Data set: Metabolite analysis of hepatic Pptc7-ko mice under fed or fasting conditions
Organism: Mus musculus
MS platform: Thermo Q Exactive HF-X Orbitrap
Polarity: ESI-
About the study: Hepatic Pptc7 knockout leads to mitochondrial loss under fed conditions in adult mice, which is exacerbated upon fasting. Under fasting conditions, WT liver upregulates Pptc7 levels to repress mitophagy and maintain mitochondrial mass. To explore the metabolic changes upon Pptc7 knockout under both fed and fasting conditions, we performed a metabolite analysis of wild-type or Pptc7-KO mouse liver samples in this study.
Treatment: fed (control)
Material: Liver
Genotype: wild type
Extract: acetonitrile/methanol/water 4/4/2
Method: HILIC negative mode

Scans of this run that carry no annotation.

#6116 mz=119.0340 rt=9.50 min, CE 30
58.9677=32%,61.9872=100%,72.0318=34%,93.0335=41%,94.0287=83%

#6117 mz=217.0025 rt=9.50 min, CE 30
59.0127=100%,173.0124=3%,174.9917=43%,217.0025=34%

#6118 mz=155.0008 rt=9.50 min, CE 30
59.0127=100%

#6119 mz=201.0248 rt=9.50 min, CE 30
59.0127=100%,157.0347=13%,201.0248=28%

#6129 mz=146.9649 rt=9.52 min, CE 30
57.9746=2%,61.9872=100%,146.9651=3%

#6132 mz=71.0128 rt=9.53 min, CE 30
53.0021=6%,68.9972=2%,71.0128=100%

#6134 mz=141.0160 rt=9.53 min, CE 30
58.9834=2%,59.0127=100%,141.0196=3%

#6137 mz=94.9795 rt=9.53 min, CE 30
76.9690=100%,94.9796=48%

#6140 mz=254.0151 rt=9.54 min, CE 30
61.9872=100%

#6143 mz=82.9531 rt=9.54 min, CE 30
55.0179=1%,66.9582=3%,82.9531=100%

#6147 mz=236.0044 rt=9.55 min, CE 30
59.0127=6%,61.9872=100%,142.9977=6%

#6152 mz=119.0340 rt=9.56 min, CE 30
60.9322=24%,61.9872=100%,85.8895=23%,94.0287=62%,113.0928=24%,113.9879=23%

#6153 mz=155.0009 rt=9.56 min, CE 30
59.0127=100%

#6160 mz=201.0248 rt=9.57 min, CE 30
59.0127=100%,157.0348=12%,159.0141=2%,201.0249=31%

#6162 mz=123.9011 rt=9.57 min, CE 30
94.0288=1%,123.9011=100%

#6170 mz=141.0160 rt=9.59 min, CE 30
59.0127=100%

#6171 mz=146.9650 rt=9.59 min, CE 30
61.9873=100%,146.9651=2%

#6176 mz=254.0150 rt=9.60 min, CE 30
61.9872=100%

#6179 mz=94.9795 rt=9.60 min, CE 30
76.9690=100%,94.9797=46%

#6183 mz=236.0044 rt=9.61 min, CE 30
59.0127=5%,61.9872=100%,142.9977=7%

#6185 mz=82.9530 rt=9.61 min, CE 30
55.0178=1%,66.9581=4%,82.9531=100%

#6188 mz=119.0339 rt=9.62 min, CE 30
61.9873=100%,62.6796=24%,68.4781=26%,69.2308=26%,94.0288=93%

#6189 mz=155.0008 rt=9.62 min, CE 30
59.0127=100%

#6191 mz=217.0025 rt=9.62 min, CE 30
59.0127=100%,173.0123=3%,174.9917=45%,217.0026=40%

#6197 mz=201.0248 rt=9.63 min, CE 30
59.0127=100%,157.0348=12%,159.0141=2%,201.0249=29%

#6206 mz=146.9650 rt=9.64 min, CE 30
61.9872=100%,146.9651=3%

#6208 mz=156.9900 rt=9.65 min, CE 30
59.0127=100%,61.0170=2%,112.9215=4%

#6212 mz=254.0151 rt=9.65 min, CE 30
61.9872=100%

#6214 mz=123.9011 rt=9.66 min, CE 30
79.9564=1%,123.9010=100%

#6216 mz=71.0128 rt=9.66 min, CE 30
53.0021=7%,68.9971=2%,71.0127=100%
